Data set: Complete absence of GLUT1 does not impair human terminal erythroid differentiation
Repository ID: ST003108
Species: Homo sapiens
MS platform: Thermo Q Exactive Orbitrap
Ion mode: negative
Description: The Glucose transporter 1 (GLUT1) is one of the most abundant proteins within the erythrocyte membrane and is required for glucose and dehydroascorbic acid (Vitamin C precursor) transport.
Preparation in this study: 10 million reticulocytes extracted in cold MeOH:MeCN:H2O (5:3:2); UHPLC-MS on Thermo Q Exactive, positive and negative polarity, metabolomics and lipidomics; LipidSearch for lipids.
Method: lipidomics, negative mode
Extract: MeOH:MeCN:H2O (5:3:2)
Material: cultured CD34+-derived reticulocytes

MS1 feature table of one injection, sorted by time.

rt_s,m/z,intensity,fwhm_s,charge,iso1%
180,181.071,2.5e4,10,-,-
180,1028.162,2.0e4,2,-,-
180,168.002,2.0e4,6,-,-
181,569.423,6.9e4,3,-,-
181,127.086,1.9e4,5,-,-
181,929.580,2.0e5,2,1,59
181,774.494,1.5e5,3,1,45
181,992.575,1.4e5,2,1,70
181,757.916,1.3e5,3,2,91
181,756.517,1.2e5,8,-,-
181,461.364,1.1e5,3,-,-
181,833.531,6.8e4,4,1,56
181,636.460,6.5e4,3,-,-
181,927.535,5.4e4,2,-,-
181,828.576,4.7e4,10,-,-
181,912.559,4.1e4,5,-,-
181,1090.565,3.7e4,2,-,-
181,323.296,2.9e4,4,-,-
181,255.228,2.9e4,3,-,-
181,130.040,2.9e4,16,-,-
181,211.145,2.2e4,7,-,-
181,271.192,2.2e4,2,-,-
181,146.862,2.0e4,4,-,-
182,854.498,1.9e5,2,1,60
182,752.488,1.0e5,3,1,41
182,791.488,2.3e4,5,-,-
182,329.288,1.8e5,17,-,-
182,1151.707,1.2e5,2,1,61
182,657.496,3.5e4,3,-,-
182,127.050,2.1e4,9,-,-
182,171.113,2.1e4,3,-,-
183,1050.617,1.1e5,2,1,64
183,711.457,7.9e4,2,1,44
183,485.364,6.9e4,2,-,-
183,634.446,6.7e4,2,-,-
183,361.311,4.4e4,2,-,-
183,780.483,4.3e4,3,-,-
183,757.522,4.0e4,8,-,-
183,443.247,4.0e4,2,-,-
183,837.558,3.6e4,11,1,81
183,593.515,2.4e4,2,-,-
183,151.050,2.3e4,10,-,-
183,704.315,1.1e5,2,1,50
183,396.348,1.0e5,2,-,-
183,743.486,9.1e4,3,1,53
183,375.294,6.1e4,17,-,-
183,881.521,5.9e4,4,-,-
183,725.352,4.4e4,2,-,-
183,624.461,4.4e4,3,-,-
183,677.296,4.1e4,2,-,-
183,852.479,2.7e4,2,-,-
183,391.286,2.1e4,4,-,-
184,778.503,1.6e5,10,1,51
184,867.519,1.6e5,3,1,48
184,650.477,1.0e5,3,1,43
184,557.422,8.8e4,3,-,-
184,824.509,8.7e4,3,1,51
184,391.306,4.7e4,26,-,-
184,638.418,4.2e4,2,-,-
184,455.248,1.8e5,5,1,37
184,844.571,1.2e5,8,1,65
184,742.504,2.6e4,5,-,-
184,198.113,2.5e4,11,-,-
184,229.108,2.1e4,5,-,-
184,814.561,1.2e5,6,-,-
184,714.508,1.2e5,4,1,37
184,818.590,9.3e4,7,1,49
184,842.591,8.1e4,7,1,55
184,295.228,2.3e4,8,-,-
184,176.082,2.3e4,4,-,-
185,863.576,1.3e5,5,-,-
185,882.587,1.1e5,11,1,54
185,840.576,1.1e5,7,1,72
185,736.492,7.4e4,6,-,-
185,787.570,5.3e4,9,-,-
185,391.317,4.5e4,20,-,-
185,820.603,4.0e4,4,-,-
185,153.867,2.9e4,13,-,-
186,777.577,1.7e5,4,1,53
186,740.522,1.6e5,7,1,35
186,250.145,1.5e5,5,-,-
186,225.025,1.5e5,4,-,-
186,757.551,1.2e5,3,-,-
186,240.058,8.9e4,4,-,-
186,241.056,7.8e4,4,-,-
186,789.527,6.6e4,7,-,-
186,804.518,5.8e4,6,-,-
186,784.548,5.5e4,16,-,-
186,844.606,4.6e4,8,-,-
186,786.564,4.5e4,7,-,-
186,168.988,4.1e4,42,-,-
186,867.596,3.2e4,5,-,-
186,457.244,2.7e4,4,-,-
186,191.107,2.5e4,12,-,-
186,489.250,2.5e4,14,-,-
186,977.584,2.5e4,4,-,-
186,197.118,2.2e4,20,-,-
187,1020.712,9.3e4,3,-,-
187,885.670,7.6e4,3,-,-
187,942.606,4.9e4,4,1,50
188,775.561,9.2e4,6,-,-
188,537.489,5.8e4,5,-,-
188,571.240,5.5e4,5,-,-
189,507.478,1.9e5,7,1,40
189,363.327,1.6e5,3,-,-
189,893.492,9.9e4,4,1,53
189,799.540,8.3e4,6,-,-
189,846.473,3.7e4,3,-,-
189,180.102,2.9e4,11,-,-
189,243.124,2.5e4,15,-,-
189,709.506,1.9e5,3,-,-
189,815.555,1.8e5,3,-,-
189,886.617,1.3e5,7,1,50
189,732.462,1.1e5,2,-,-
189,449.294,1.0e5,15,1,41
189,711.504,7.7e4,3,-,-
189,925.455,7.7e4,4,1,65
189,924.453,4.9e4,4,-,-
189,511.360,2.5e4,4,-,-
189,165.066,2.5e4,10,-,-
190,758.499,1.8e5,6,1,39
190,809.948,1.5e5,3,-,-
190,806.535,6.0e4,12,1,62
190,228.124,2.7e4,15,-,-
191,745.551,1.8e5,7,1,61
191,768.519,1.2e5,3,-,-
191,797.946,5.2e4,6,-,-
191,708.460,3.9e4,2,-,-
191,719.465,3.5e4,5,-,-
191,875.145,3.3e4,4,-,-
191,695.465,1.8e5,4,1,46
191,701.286,1.2e5,6,-,-
191,969.610,1.1e5,3,1,66
191,614.512,4.6e4,8,-,-
191,521.494,3.1e4,6,-,-
191,752.523,3.0e4,5,-,-
192,240.058,1.7e5,5,-,-
192,241.056,1.3e5,18,-,-
192,671.467,1.2e5,4,-,-
192,909.550,1.1e5,3,-,-
192,513.395,1.1e5,3,-,-
193,912.459,1.8e5,3,-,-
193,783.538,8.1e4,12,-,-
193,1027.163,6.9e4,23,-,-
193,168.102,4.6e4,124,-,-
193,968.195,4.3e4,17,-,-
193,226.994,4.3e4,57,-,-
193,155.070,4.1e4,30,-,-
193,229.144,4.0e4,30,-,-
194,785.582,2.0e5,4,1,36
194,892.518,1.9e5,4,-,-
194,908.498,1.8e5,4,-,-
194,697.482,1.3e5,5,-,-
194,750.539,1.3e5,4,-,-
194,721.479,9.7e4,6,1,61
194,798.954,7.7e4,4,-,-
194,135.893,6.6e4,19,-,-
194,645.260,5.4e4,6,-,-
194,148.076,4.7e4,111,-,-
194,1025.164,4.3e4,25,-,-
194,153.091,2.7e4,5,-,-
195,579.536,1.1e5,8,-,-
195,896.561,7.6e4,4,-,-
195,792.517,4.9e4,7,-,-
195,188.128,3.7e4,20,-,-
196,166.086,2.0e5,143,-,-
196,230.139,1.7e5,128,-,-
196,170.118,1.2e5,29,-,-
196,519.390,1.1e5,25,-,-
196,154.086,1.0e5,67,-,-
196,283.166,7.9e4,59,-,-
196,228.160,7.7e4,30,-,-
196,876.580,7.6e4,6,-,-
196,184.097,5.9e4,40,-,-
196,870.621,5.7e4,8,-,-
196,182.081,5.6e4,23,-,-
196,216.124,5.0e4,34,-,-
196,227.129,3.3e4,17,-,-
197,689.552,2.0e5,6,-,-
197,453.395,1.8e5,5,-,-
197,938.548,1.7e5,4,-,-
197,242.176,4.1e4,4,-,-
198,686.476,1.8e5,6,-,-
198,946.579,1.8e5,4,1,63
198,593.122,1.8e5,6,-,-
198,365.218,1.7e5,21,-,-
198,614.358,1.5e5,18,-,-
198,777.550,1.4e5,4,-,-
198,365.164,1.2e5,21,-,-
198,539.326,6.7e4,9,-,-
198,745.138,3.8e4,16,-,-
199,136.890,1.6e5,20,-,-
199,940.540,1.2e5,4,-,-
199,1018.541,1.2e5,4,-,-
199,801.556,1.1e5,6,-,-
199,467.410,1.0e5,6,-,-
199,245.103,9.9e4,12,-,-
199,267.065,9.4e4,9,-,-
199,165.018,9.3e4,9,-,-
199,536.407,8.4e4,13,-,-
